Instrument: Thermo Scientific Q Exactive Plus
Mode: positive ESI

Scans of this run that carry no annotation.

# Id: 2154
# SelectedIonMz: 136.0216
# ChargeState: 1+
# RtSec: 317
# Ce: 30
mz, rel. int.
61.0197, 33
82.6174, 33
83.7670, 32
89.6035, 30
96.1297, 29
131.5422, 33
136.0212, 100

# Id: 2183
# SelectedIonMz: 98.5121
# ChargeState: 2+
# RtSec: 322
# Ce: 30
mz, rel. int.
55.0548, 9
57.9353, 9
70.0656, 12
79.0545, 45
81.0701, 100
87.0040, 21
97.0094, 8
98.5121, 9
113.9637, 11
131.9740, 8

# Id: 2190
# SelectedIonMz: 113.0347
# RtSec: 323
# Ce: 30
mz, rel. int.
62.6109, 39
68.7228, 100
68.7266, 88
70.7200, 42
97.4233, 94

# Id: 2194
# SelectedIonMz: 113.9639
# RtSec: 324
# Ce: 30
mz, rel. int.
57.1466, 23
68.9608, 100
73.9970, 23
97.4252, 44
98.2305, 22

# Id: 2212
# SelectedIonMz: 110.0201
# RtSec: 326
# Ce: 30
mz, rel. int.
58.7844, 95
60.5793, 80
65.2246, 87
70.5944, 100
94.2880, 81
96.8176, 99

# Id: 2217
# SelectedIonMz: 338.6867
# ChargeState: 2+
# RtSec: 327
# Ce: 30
mz, rel. int.
68.3143, 6
70.0656, 18
84.0808, 11
86.0966, 7
120.0807, 100
121.0840, 6
129.1020, 27
229.1548, 13
338.6870, 11
529.2950, 8

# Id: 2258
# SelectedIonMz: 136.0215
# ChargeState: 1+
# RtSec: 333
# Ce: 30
mz, rel. int.
62.0906, 16
65.7124, 17
68.1382, 100
71.3121, 14
92.6649, 16
93.5109, 14
94.0237, 15
97.4186, 16
97.4250, 61
136.0212, 46

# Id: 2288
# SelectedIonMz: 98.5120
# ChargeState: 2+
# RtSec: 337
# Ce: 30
mz, rel. int.
55.0548, 14
57.9353, 9
68.6803, 20
70.0657, 11
71.0496, 11
72.9375, 13
79.0545, 48
81.0700, 100
87.0040, 29
113.9635, 16

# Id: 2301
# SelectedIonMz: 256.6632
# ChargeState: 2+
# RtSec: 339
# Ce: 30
mz, rel. int.
70.0657, 71
72.0812, 55
84.0809, 15
86.0966, 39
112.0870, 17
114.0913, 92
116.0706, 100
239.1503, 62
298.1879, 17
371.2395, 45

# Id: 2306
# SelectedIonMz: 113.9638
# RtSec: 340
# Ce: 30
mz, rel. int.
53.2046, 82
53.6215, 89
60.8316, 83
63.0908, 85
75.9816, 80
84.3855, 82
91.2274, 93
97.4257, 100

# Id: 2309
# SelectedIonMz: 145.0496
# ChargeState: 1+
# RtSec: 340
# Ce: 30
mz, rel. int.
71.0496, 30
86.0965, 21
99.0438, 100
121.9656, 25

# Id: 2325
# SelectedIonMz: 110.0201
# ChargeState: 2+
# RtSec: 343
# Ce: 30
mz, rel. int.
69.2048, 93
69.2078, 100
69.9590, 55
91.0339, 56
97.4262, 77
98.1561, 57
98.7585, 69
138.6785, 63
166.2481, 67
215.8583, 58

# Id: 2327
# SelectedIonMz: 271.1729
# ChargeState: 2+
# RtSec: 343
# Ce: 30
mz, rel. int.
84.0809, 14
107.0491, 46
112.1120, 34
129.1385, 22
150.0676, 17
155.1180, 17
165.0912, 15
191.0700, 100
229.2023, 14
351.2748, 29

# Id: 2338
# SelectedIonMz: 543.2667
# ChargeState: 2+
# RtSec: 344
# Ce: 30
mz, rel. int.
110.0713, 35
195.0875, 8
279.1341, 100
280.1372, 10
336.2036, 6
439.1576, 6
510.1911, 4
708.3267, 9
807.3985, 40
808.4019, 15

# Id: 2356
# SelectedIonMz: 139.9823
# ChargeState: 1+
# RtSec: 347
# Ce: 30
mz, rel. int.
59.3573, 40
63.4048, 44
70.4966, 35
70.6072, 57
83.7589, 35
85.9229, 42
108.7953, 42
109.5769, 37
116.9661, 100
139.9822, 86

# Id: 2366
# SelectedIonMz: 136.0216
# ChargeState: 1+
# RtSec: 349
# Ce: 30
mz, rel. int.
55.4988, 28
57.7779, 25
68.2112, 49
68.2152, 100
96.2916, 24
97.4209, 49
97.4273, 61
127.1800, 22
129.5348, 26
136.0222, 41

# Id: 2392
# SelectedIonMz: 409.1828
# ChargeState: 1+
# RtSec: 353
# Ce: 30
mz, rel. int.
70.0656, 5
72.0812, 4
84.0808, 9
86.0966, 9
87.0441, 6
116.0702, 4
120.0808, 5
136.0754, 5
250.1167, 4
409.1835, 100

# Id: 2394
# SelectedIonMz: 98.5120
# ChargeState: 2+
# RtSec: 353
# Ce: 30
mz, rel. int.
55.0548, 10
57.9354, 10
69.1936, 11
70.0657, 13
79.0545, 47
81.0701, 100
87.0042, 25
97.0096, 11
113.9637, 18
131.9743, 10

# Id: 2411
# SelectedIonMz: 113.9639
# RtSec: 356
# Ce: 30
mz, rel. int.
61.4737, 100
95.7275, 100

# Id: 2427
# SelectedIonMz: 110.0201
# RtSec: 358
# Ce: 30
mz, rel. int.
62.6905, 41
68.6945, 100
72.9307, 40
97.4230, 76

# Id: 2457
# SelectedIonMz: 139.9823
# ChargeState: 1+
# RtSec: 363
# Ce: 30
mz, rel. int.
61.9818, 26
72.9297, 26
116.9663, 100
139.9821, 82

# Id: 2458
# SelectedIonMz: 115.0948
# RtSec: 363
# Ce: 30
mz, rel. int.
50.2734, 14
59.9059, 16
67.9237, 100
97.4269, 60
100.1132, 23

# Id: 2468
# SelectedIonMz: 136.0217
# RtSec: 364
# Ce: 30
mz, rel. int.
68.8342, 72
71.0057, 28
97.4249, 68
130.2534, 28
134.0686, 34
136.0215, 100

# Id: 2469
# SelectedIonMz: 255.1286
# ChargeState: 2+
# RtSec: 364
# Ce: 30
mz, rel. int.
68.6444, 15
84.0809, 23
172.1045, 70
177.1145, 15
186.1019, 19
209.1235, 17
214.1077, 15
223.1203, 100
223.6216, 22
232.1250, 21

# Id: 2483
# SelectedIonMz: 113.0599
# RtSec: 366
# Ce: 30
mz, rel. int.
68.6496, 100
70.0483, 22
78.9534, 20
97.4245, 59
98.2777, 20

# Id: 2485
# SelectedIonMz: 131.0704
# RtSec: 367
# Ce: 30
mz, rel. int.
53.4676, 62
53.9086, 65
54.2407, 74
55.3931, 65
70.5935, 100
71.9020, 66
72.3032, 75
75.3428, 57
80.7799, 60
102.6848, 71

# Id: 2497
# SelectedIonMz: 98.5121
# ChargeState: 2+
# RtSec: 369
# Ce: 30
mz, rel. int.
53.0392, 12
55.0548, 12
57.9355, 10
68.6663, 18
70.0655, 13
79.0546, 46
81.0701, 100
87.0042, 19
113.9634, 12
131.9743, 19

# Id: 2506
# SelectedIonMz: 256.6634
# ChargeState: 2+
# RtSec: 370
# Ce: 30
mz, rel. int.
68.0570, 35
70.0656, 77
72.0812, 58
86.0966, 42
97.4252, 18
114.0913, 100
116.0704, 87
239.1504, 62
298.1871, 20
371.2396, 48

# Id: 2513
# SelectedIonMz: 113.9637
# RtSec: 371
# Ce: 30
mz, rel. int.
53.9223, 13
68.1070, 100
69.4930, 15
83.8180, 15
97.4227, 32
108.7049, 14
112.0250, 14

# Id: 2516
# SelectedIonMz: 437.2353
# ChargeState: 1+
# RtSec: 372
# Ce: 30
mz, rel. int.
70.0656, 1
72.0812, 1
84.0810, 1
86.0968, 1
437.2357, 100

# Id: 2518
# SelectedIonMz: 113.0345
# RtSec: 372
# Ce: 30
mz, rel. int.
51.6956, 15
68.1000, 100
72.5501, 14
97.4243, 56
100.9631, 18
101.7665, 18

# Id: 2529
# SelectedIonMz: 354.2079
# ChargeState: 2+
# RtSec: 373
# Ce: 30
mz, rel. int.
70.0656, 31
84.0445, 25
86.0965, 100
110.0711, 34
166.0609, 13
197.1281, 38
215.1393, 40
251.1500, 26
352.1980, 22
465.2820, 15

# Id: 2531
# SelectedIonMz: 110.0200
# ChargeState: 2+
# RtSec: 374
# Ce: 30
mz, rel. int.
56.4789, 24
64.5422, 23
68.7598, 100
68.7635, 41
81.1728, 25
81.1774, 24
82.8517, 24
96.6081, 27
97.4234, 38
208.2372, 28

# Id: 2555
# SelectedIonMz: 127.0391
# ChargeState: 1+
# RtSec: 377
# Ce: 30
mz, rel. int.
55.5034, 30
67.0463, 31
68.8469, 100
68.8503, 49
70.6157, 35
97.4245, 66
109.5537, 38

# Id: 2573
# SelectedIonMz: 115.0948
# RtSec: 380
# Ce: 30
mz, rel. int.
50.5202, 28
58.8691, 31
68.1562, 100
68.1603, 74
73.2877, 31
84.8262, 30
95.4392, 38
97.4214, 35
97.4270, 86
99.7594, 30

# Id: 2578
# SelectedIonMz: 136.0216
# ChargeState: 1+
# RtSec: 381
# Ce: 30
mz, rel. int.
68.2958, 91
68.3000, 100
68.9426, 31
78.7054, 32
97.4225, 67
97.4279, 42
116.2657, 32
123.1773, 29
136.0219, 90

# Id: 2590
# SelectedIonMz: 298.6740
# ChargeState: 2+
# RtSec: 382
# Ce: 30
mz, rel. int.
70.0657, 38
72.0811, 24
73.0288, 100
81.0337, 43
89.0596, 36
116.0702, 44
239.1502, 23
253.1646, 22
274.6633, 28
470.3081, 37

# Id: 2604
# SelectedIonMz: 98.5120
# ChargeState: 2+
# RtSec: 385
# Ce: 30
mz, rel. int.
55.0547, 12
57.9353, 9
68.5551, 17
68.5589, 10
70.0657, 11
72.9377, 10
79.0545, 38
81.0701, 100
87.0041, 24
113.9637, 13

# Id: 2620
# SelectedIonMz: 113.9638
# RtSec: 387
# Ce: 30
mz, rel. int.
59.9315, 93
73.9967, 100
83.8711, 88
98.0150, 86

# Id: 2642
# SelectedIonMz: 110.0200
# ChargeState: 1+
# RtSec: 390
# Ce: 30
mz, rel. int.
70.0029, 100
75.8924, 71
96.9186, 66

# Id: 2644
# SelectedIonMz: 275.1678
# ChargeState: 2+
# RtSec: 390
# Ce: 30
mz, rel. int.
55.0549, 27
68.1897, 17
83.0858, 59
97.4250, 14
126.0913, 100
159.1153, 11
168.1013, 25
221.6575, 16
257.1501, 13
363.2287, 20

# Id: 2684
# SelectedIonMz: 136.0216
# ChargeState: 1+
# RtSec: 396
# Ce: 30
mz, rel. int.
62.5608, 38
68.7126, 89
68.7164, 71
74.4847, 35
91.5572, 37
91.6845, 37
96.4140, 46
97.4245, 100
99.1531, 38
136.0218, 90

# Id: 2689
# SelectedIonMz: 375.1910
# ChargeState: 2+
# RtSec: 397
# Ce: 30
mz, rel. int.
68.2190, 23
84.0809, 92
86.0965, 41
130.0863, 23
180.1020, 28
252.1374, 24
312.1593, 25
315.1703, 97
339.1698, 21
375.1917, 100

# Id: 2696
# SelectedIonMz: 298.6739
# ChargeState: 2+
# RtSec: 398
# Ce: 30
mz, rel. int.
68.5511, 33
70.0656, 100
72.0813, 40
84.0808, 43
116.0704, 73
180.1018, 22
239.1499, 23
274.6630, 99
275.1646, 26
289.6682, 18

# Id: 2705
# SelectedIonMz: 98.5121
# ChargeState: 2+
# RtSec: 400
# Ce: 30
mz, rel. int.
53.0392, 9
55.0548, 13
67.8506, 39
70.0657, 21
72.9374, 10
79.0544, 44
81.0700, 100
87.0042, 28
113.9638, 13
131.9740, 11

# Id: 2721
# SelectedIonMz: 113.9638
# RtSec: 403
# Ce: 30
mz, rel. int.
55.3020, 81
58.1734, 83
58.2608, 73
59.1354, 70
59.4956, 69
62.7078, 71
66.2734, 71
69.1363, 76
69.5178, 89
97.4207, 100

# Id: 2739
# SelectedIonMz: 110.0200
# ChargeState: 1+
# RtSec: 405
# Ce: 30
mz, rel. int.
70.5979, 87
77.5995, 74
81.6297, 96
92.7268, 100

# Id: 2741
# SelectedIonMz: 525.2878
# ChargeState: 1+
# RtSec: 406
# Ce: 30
mz, rel. int.
70.0656, 2
72.0811, 1
84.0809, 2
86.0966, 1
186.7939, 1
417.4661, 1
441.2115, 1
525.2880, 100

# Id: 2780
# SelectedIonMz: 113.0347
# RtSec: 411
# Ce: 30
mz, rel. int.
53.4560, 99
64.9943, 86
66.7260, 86
69.3144, 88
88.7124, 100

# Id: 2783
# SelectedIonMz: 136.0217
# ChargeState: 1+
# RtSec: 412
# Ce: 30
mz, rel. int.
57.0280, 40
72.0062, 40
98.0867, 38
136.0214, 100

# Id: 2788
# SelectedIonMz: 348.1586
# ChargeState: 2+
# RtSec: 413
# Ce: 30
mz, rel. int.
70.0658, 24
70.5978, 14
72.0813, 69
84.0813, 16
86.0966, 100
118.0863, 28
132.1021, 35
334.0503, 17
348.1586, 35
682.9987, 13

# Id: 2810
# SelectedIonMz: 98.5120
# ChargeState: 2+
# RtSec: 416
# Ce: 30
mz, rel. int.
55.0550, 17
57.9354, 12
70.0657, 13
72.9378, 12
79.0545, 44
81.0702, 100
87.0044, 15
98.5121, 9
113.9639, 14
131.9738, 9

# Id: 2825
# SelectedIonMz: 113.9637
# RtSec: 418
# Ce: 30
mz, rel. int.
59.2841, 49
66.5984, 61
70.3328, 100
74.6429, 50
74.7551, 49
90.6103, 58

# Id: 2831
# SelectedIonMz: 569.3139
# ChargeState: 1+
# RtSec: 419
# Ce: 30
mz, rel. int.
70.0656, 1
84.0810, 1
86.0965, 1
569.3141, 100

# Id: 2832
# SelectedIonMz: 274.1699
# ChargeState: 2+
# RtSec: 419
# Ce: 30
mz, rel. int.
58.0419, 7
73.0289, 45
80.0547, 23
89.0598, 100
102.0675, 18
124.0810, 6
131.0499, 6
133.0858, 49
177.1132, 9
342.6555, 6

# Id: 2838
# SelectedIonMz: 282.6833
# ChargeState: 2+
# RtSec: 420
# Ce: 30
mz, rel. int.
59.0498, 9
69.0704, 12
70.6009, 10
84.0811, 9
87.0443, 31
89.0599, 100
102.0677, 9
133.0859, 47
177.1118, 17
536.9462, 10

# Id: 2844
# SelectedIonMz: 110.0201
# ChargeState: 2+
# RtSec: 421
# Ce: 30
mz, rel. int.
55.3821, 29
56.7580, 29
69.1058, 100
70.5651, 32
83.1290, 32
84.8487, 34
84.8862, 39
97.4262, 41
112.7415, 32
184.4767, 35

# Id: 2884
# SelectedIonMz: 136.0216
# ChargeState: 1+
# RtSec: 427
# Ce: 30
mz, rel. int.
62.2749, 36
84.5072, 37
88.1247, 35
136.0215, 100

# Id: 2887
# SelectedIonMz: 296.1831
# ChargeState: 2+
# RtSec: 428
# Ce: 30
mz, rel. int.
58.0419, 11
68.3446, 13
73.0288, 25
80.0548, 19
87.0442, 11
89.0597, 100
102.0675, 15
124.0808, 6
133.0859, 48
177.1120, 14

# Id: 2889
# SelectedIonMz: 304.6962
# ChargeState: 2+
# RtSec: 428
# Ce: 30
mz, rel. int.
73.0289, 10
87.0443, 9
89.0597, 100
102.0675, 10
124.0805, 11
133.0857, 65
164.0705, 23
177.1121, 23
180.1017, 86
181.1052, 9
